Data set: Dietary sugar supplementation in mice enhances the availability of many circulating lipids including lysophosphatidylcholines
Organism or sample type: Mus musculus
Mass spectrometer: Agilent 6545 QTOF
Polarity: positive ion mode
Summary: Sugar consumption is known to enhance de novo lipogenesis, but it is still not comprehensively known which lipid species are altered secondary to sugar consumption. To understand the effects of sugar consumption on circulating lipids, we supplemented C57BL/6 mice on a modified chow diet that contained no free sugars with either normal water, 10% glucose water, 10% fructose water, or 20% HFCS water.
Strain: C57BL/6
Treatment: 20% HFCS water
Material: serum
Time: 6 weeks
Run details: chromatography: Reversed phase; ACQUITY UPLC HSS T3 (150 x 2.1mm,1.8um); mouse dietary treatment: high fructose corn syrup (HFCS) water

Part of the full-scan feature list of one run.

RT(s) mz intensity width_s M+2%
1444 217.2 2.0e3 6 -
1444 219.2 1.8e3 5 -
1444 201.2 1.7e3 6 -
1444 205.2 1.6e3 5 -
1444 165.2 1.4e3 7 -
1444 163.1 1.4e3 6 -
1444 162.1 1.3e3 8 -
1444 221.2 1.1e3 8 -
1444 150.1 6.4e2 6 -
1444 204.2 5.4e2 5 -
1444 249.3 4.3e2 5 -
1444 741.6 2.6e3 6 15
1444 247.2 2.4e3 6 -
1444 233.2 1.8e3 7 -
1444 864.8 1.6e3 2 -
1444 193.2 1.4e3 6 -
1444 329.2 8.8e2 6 -
1444 313.3 8.5e2 5 -
1444 784.7 5.8e2 6 -
1445 259.2 2.1e3 6 -
1445 189.2 1.9e3 6 -
1445 287.3 1.9e3 6 -
1445 273.3 1.1e3 7 -
1445 984.9 5.5e2 7 -
1445 271.2 4.3e2 5 -
1446 915.8 4.2e2 5 -
1446 980.8 5.2e2 3 -
1447 979.9 1.2e3 5 -
1447 792.6 3.9e2 6 -
1447 985.9 3.7e2 4 -
1447 765.6 3.6e2 5 -
1447 933.8 1.9e3 4 -
1447 735.5 1.1e3 5 -
1447 381.4 1.1e3 7 -
1447 909.9 6.9e2 6 -
1447 1038.9 5.7e2 5 -
1447 225.2 3.8e2 6 -
1448 838.8 1.9e3 4 19
1448 256.3 9.2e2 9 -
1448 338.3 5.1e2 10 -
1448 940.8 5.1e2 5 -
1448 1022.9 4.9e2 5 -
1448 1048.9 4.1e2 3 -
1448 722.6 4.0e2 4 -
1448 677.6 3.9e2 5 -
1448 1024.9 1.6e3 5 26
1448 367.3 1.1e3 8 -
1448 869.8 7.3e2 3 -
1448 922.9 6.1e2 2 -
1449 669.6 2.1e3 2 -
1449 895.8 2.0e3 3 -
1449 707.6 5.6e2 2 -
1449 284.3 4.3e2 5 -
1449 487.4 3.9e2 6 -
1449 884.8 3.7e2 3 -
1449 1342.1 1.1e3 2 -
1449 733.6 8.4e2 2 -
1449 647.6 6.9e2 3 -
1449 942.8 5.9e2 4 -
1449 501.4 5.4e2 7 -
1449 515.4 4.9e2 5 -
1450 711.5 8.3e2 13 -
1450 751.6 5.4e2 11 -
1450 1015.9 4.4e2 3 -
1450 1368.2 1.8e3 11 -
1450 672.4 3.5e2 3 -
1451 1572.4 6.3e2 2 -
1451 616.5 6.0e2 12 -
1452 699.6 8.1e2 6 -
1452 529.5 5.3e2 5 -
1453 159.1 1.9e3 6 -
1453 285.3 1.6e3 6 -
1453 150.1 1.6e3 6 -
1453 299.3 1.5e3 6 -
1453 191.2 1.2e3 6 -
1453 834.8 8.7e2 6 -
1453 303.2 6.3e2 9 -
1453 275.3 6.1e2 6 -
1453 301.3 5.4e2 5 -
1453 207.2 2.3e3 6 -
1453 255.2 1.1e3 6 -
1453 327.3 9.1e2 5 -
1453 732.7 4.9e2 5 -
1454 313.3 2.3e3 6 -
1454 187.1 1.7e3 6 -
1454 173.1 1.4e3 6 -
1454 271.2 1.1e3 6 -
1454 1363.2 7.4e2 3 -
1454 700.6 4.7e2 6 -
1454 761.7 4.3e2 11 -
1454 235.2 1.9e3 7 -
1454 190.2 8.8e2 6 -
1454 676.6 8.5e2 6 -
1454 241.2 8.0e2 5 -
1454 194.2 6.0e2 7 -
1454 835.8 4.8e2 5 -
1454 152.2 4.5e2 4 -
1455 249.3 1.2e3 6 -
1455 234.2 8.1e2 6 -
1455 860.8 7.6e2 6 -
1456 1056.9 5.4e2 5 -
1456 1646.4 4.7e2 3 -
1457 577.5 5.8e2 5 -
1457 972.9 3.7e2 6 -
1457 605.6 1.4e3 5 -
1457 603.5 6.3e2 5 -
1457 579.5 5.4e2 4 -
1457 1143.0 4.6e2 3 -
1458 922.9 2.4e3 5 24
1458 961.9 1.5e3 4 -
1458 936.9 1.0e3 5 -
1458 1055.9 7.3e2 5 -
1458 980.9 6.7e2 2 -
1458 678.6 4.5e2 2 -
1458 712.6 3.6e2 4 -
1458 937.8 1.2e3 5 -
1458 1371.2 3.5e2 2 -
1459 936.8 2.1e3 5 22
1459 1006.9 5.7e2 7 -
1459 935.8 2.1e3 4 -
1460 957.9 2.3e3 6 13
1460 956.9 2.3e3 6 -
1460 1026.9 7.7e2 6 -
1460 925.8 5.7e2 3 -
1460 731.6 4.5e2 3 -
1460 283.3 9.1e2 6 -
1460 1041.0 3.5e2 4 -
1461 678.6 2.3e3 3 -
1461 719.6 6.8e2 3 -
1461 484.4 4.6e2 10 -
1461 721.6 1.8e3 4 -
1461 747.6 1.0e3 4 -
1461 381.4 8.2e2 5 -
1461 382.4 4.0e2 2 -
1461 942.9 3.8e2 4 -
1461 982.9 3.8e2 5 -
1462 893.8 1.5e3 3 -
1462 687.6 7.8e2 2 -
1462 225.2 4.4e2 7 -
1462 672.4 3.7e2 3 -
1462 487.4 3.6e2 7 -
1462 866.8 7.0e2 6 -
1462 1268.1 6.8e2 2 -
1462 698.6 6.1e2 5 -
1462 689.6 3.7e2 5 -
1462 731.7 3.6e2 4 -
1463 687.6 1.3e3 3 -
1463 1294.1 1.5e3 3 -
1463 151.1 1.2e3 2 -
1463 256.3 8.4e2 9 -
1464 730.6 5.1e2 3 -
1464 867.8 4.9e2 5 -
1464 163.1 2.4e3 2 -
1464 688.6 8.2e2 5 -
1464 202.2 6.2e2 7 -
1464 1263.2 4.6e2 2 -
1464 623.6 4.5e2 4 -
1465 179.2 2.1e3 7 -
1465 150.1 1.2e3 5 -
1465 678.6 7.9e2 2 -
1465 234.2 7.8e2 6 -
1465 737.7 5.5e2 6 -
1465 886.8 3.6e2 3 -
1465 261.3 2.0e3 6 -
1465 221.2 1.6e3 7 -
1465 285.3 1.3e3 7 -
1465 944.9 1.1e3 7 -
1465 173.1 8.6e2 7 -
1465 248.2 8.3e2 8 -
1465 663.5 6.6e2 8 -
1465 395.4 4.9e2 5 -
1466 205.2 2.6e3 6 -
1466 151.1 2.4e3 5 -
1466 313.3 1.9e3 6 -
1466 207.2 1.6e3 6 -
1466 299.3 1.2e3 6 -
1466 283.3 1.2e3 5 -
1466 301.3 7.4e2 6 -
1466 327.3 6.6e2 6 -
1466 647.6 6.3e2 5 -
1466 300.3 4.3e2 4 -
1466 159.1 1.6e3 7 -
1466 672.6 1.5e3 7 -
1466 235.2 1.4e3 6 -
1466 271.2 9.6e2 6 -
1466 736.7 4.0e2 4 -
1467 367.3 7.7e2 14 -
1467 664.5 3.9e2 6 -
1467 180.2 3.7e2 4 -
1467 187.1 1.2e3 6 -
1467 1315.2 1.0e3 4 -
1467 249.3 7.3e2 6 -
1467 255.2 7.3e2 6 -
1468 836.8 2.2e3 5 -
1468 216.2 1.1e3 6 -
1468 1322.2 8.4e2 9 -
1468 241.2 6.2e2 5 -
1468 391.3 4.8e2 5 -
1468 537.5 4.7e2 4 -
1468 563.5 4.3e2 4 -
1468 438.4 4.2e2 7 -
1468 1320.2 1.8e3 9 -
1469 810.8 4.9e2 4 -
1470 1321.2 1.9e3 10 -
1470 880.8 7.6e2 4 -
1470 696.6 7.0e2 6 -
1471 888.8 1.9e3 5 25
1471 937.8 6.2e2 5 -
1471 765.6 4.0e2 14 -
1472 1044.0 1.8e3 7 -
1472 1017.0 1.7e3 11 -
1472 1346.2 1.6e3 5 -
1472 950.9 8.2e2 5 -
1472 990.9 5.3e2 6 -
1472 990.9 2.1e3 10 -
1472 880.8 1.7e3 4 25
1472 1029.0 1.5e3 5 -
1472 984.9 5.9e2 7 -
1472 992.9 5.4e2 9 -
1472 701.6 4.8e2 4 -
1473 911.8 5.9e2 4 -
1473 723.6 8.8e2 6 -
1473 951.9 5.4e2 4 -
1474 964.9 2.3e3 5 28
1474 283.3 1.1e3 6 -
1474 1034.9 8.5e2 5 -
1474 985.9 5.9e2 7 -
1474 1008.9 1.1e3 4 -
1475 713.6 6.5e2 7 -
1475 1022.9 4.8e2 4 -
1476 515.4 8.8e2 16 -
1476 744.7 1.7e3 3 -
1476 1334.2 5.8e2 4 -
1476 850.8 5.6e2 5 -
1477 1360.2 8.2e2 3 -
1477 714.6 8.9e2 11 -
1477 876.8 5.2e2 7 -
1477 478.4 4.5e2 11 -
1478 685.6 2.1e3 5 -
1478 744.7 1.2e3 2 -
1478 1349.2 7.9e2 4 -
1478 1322.2 5.2e2 4 -
1478 925.8 3.5e2 3 -
1478 1032.0 5.8e2 14 -
1478 1043.0 5.6e2 12 -
1479 381.4 1.6e3 5 -
1479 256.3 1.4e3 20 -
1479 972.9 1.2e3 6 -
1479 1053.9 5.0e2 4 -
1479 894.8 4.9e2 5 -
1479 941.9 4.5e2 4 -
1479 1006.0 5.8e2 8 -
1479 263.2 4.0e2 5 -
1479 952.7 3.9e2 10 -
1479 1310.2 3.5e2 2 -
1480 674.6 6.8e2 6 -
1480 281.3 6.0e2 4 -
1480 914.9 5.9e2 11 -
1480 711.6 5.5e2 4 -
1480 529.4 3.8e2 13 -
1481 974.9 8.2e2 4 -
1481 832.8 4.7e2 6 -
1481 895.8 4.0e2 5 -
1482 673.6 1.3e3 8 -
1482 948.9 9.3e2 3 -
1482 677.6 8.2e2 5 -
1482 934.9 2.7e3 7 23
1482 960.9 2.4e3 8 -
1482 591.6 6.7e2 5 -
1482 438.4 3.7e2 14 -
1483 163.1 1.2e3 2 -
1483 986.9 8.5e2 10 -
1483 239.2 3.6e2 10 -
1483 395.4 3.9e2 5 -
1484 838.8 7.1e2 4 -
1484 565.6 6.7e2 5 -
1484 942.9 5.8e2 8 -
1484 908.9 4.9e2 3 -
1484 249.3 4.6e2 7 -
1484 916.9 2.0e3 6 24
1484 847.8 3.5e2 6 -
1485 205.2 1.9e3 7 -
1485 151.1 1.5e3 4 -
1485 962.9 6.1e2 8 -
1485 273.3 2.6e3 6 15
1485 201.2 2.4e3 6 -
1485 207.2 1.3e3 6 -
1485 285.3 1.2e3 6 -
1485 173.1 8.9e2 5 -
1485 150.1 8.6e2 5 -
1485 1302.2 8.6e2 4 -
1485 1031.0 7.4e2 14 -
1485 255.2 6.2e2 6 -
1485 241.2 4.8e2 5 -
1486 313.3 1.6e3 6 -
1486 179.2 1.6e3 6 -
1486 261.3 1.5e3 6 -
1486 283.3 1.4e3 13 -
1486 221.2 1.2e3 6 -
1486 299.3 1.0e3 6 -
1486 235.2 9.6e2 6 -
1486 187.1 9.5e2 6 -
1486 271.2 9.0e2 6 -
1486 992.9 8.6e2 5 -
1486 663.5 5.9e2 8 -
1486 367.3 4.8e2 6 -
1486 429.4 4.0e2 4 -
1486 936.6 3.4e2 38 -
1486 737.7 1.3e3 6 25
1486 987.9 6.5e2 11 -
1486 206.2 4.1e2 3 -
1487 165.2 1.7e3 6 -
1487 159.1 1.2e3 5 -
1487 391.3 5.0e2 7 -
1487 846.8 3.7e2 4 -
1487 1293.2 9.0e2 5 -
1487 966.9 8.6e2 5 -
1487 248.2 6.7e2 5 -
1488 720.7 1.0e3 12 -
1488 993.9 8.8e2 5 -
1489 625.6 4.0e2 4 -
1489 721.7 6.8e2 10 -
1489 836.6 3.9e2 14 -
1490 904.9 5.4e2 6 -
1490 482.4 4.0e2 17 -
1491 283.3 1.6e3 6 -
1491 878.9 8.4e2 6 -
1491 430.4 5.5e2 13 -
1491 1298.2 2.0e3 5 -
1491 905.9 4.1e2 7 -
1491 746.7 4.1e2 3 -
1492 1272.2 6.5e2 4 -
1492 1045.0 5.9e2 5 -
1492 429.4 1.6e3 8 -
1492 974.9 1.2e3 5 -
1492 515.4 9.9e2 4 -
1492 502.4 4.4e2 14 -
1492 1000.9 3.7e2 4 -
1493 948.9 1.7e3 5 26
1493 1019.0 6.5e2 6 -
1493 930.9 4.9e2 4 -
1494 860.8 8.8e2 5 -
1494 1016.0 8.7e2 3 -
1494 834.8 7.8e2 5 -
1494 478.4 6.4e2 16 -
1494 1034.0 6.2e2 10 -
1494 1338.2 4.3e2 2 -
1494 904.9 3.7e2 4 -
1494 908.6 3.6e2 14 -
1495 529.4 4.5e2 10 -
1495 1003.0 1.5e3 6 -
1495 338.3 8.0e2 21 -
1495 1029.0 4.9e2 7 -
1495 688.6 3.9e2 4 -
1495 980.6 3.6e2 4 -
1496 944.9 2.5e3 5 -
1496 1015.0 1.2e3 6 -
1496 897.8 9.3e2 4 -
1496 923.8 8.7e2 5 -
1496 970.9 5.6e2 4 -
1496 239.2 5.1e2 6 -
1496 977.0 2.0e3 5 28
1496 971.9 5.9e2 4 -
1496 1048.0 5.1e2 10 -
1496 901.9 3.6e2 3 -
1497 619.6 9.9e2 5 -
1497 593.6 7.9e2 5 -
1497 866.9 7.6e2 5 -
1497 875.8 5.3e2 6 -
1497 765.6 4.3e2 19 -
1497 1340.2 4.3e2 4 -
1497 653.6 3.6e2 4 -
1497 671.7 1.1e3 5 -
1497 936.9 6.7e2 5 -
1497 1060.0 5.5e2 9 -
1497 1036.0 5.1e2 4 -
1498 1033.0 7.3e2 5 -
1498 1020.9 4.2e2 4 -
1499 1059.0 7.2e2 7 -
1499 656.6 6.0e2 5 -
1499 1047.0 4.8e2 8 -
1499 792.6 3.7e2 41 -
1499 715.6 3.7e2 10 -
1500 874.9 4.5e2 3 -
1501 906.9 7.5e2 5 -
1501 932.9 5.7e2 7 -
1501 397.4 2.5e3 6 -
1503 515.4 1.0e3 15 -
1503 862.9 9.9e2 7 -
1504 239.2 4.7e2 7 -
1505 696.7 1.9e3 8 17
1505 672.4 4.3e2 32 -
1506 972.9 1.1e3 5 -
1507 1017.0 2.5e3 5 26
1507 1032.0 7.4e2 5 -
1507 1031.0 6.8e2 6 -
1507 1043.0 6.6e2 5 -
1507 1005.0 9.1e2 6 -
1507 529.4 5.0e2 9 -
1508 951.9 4.3e2 4 -
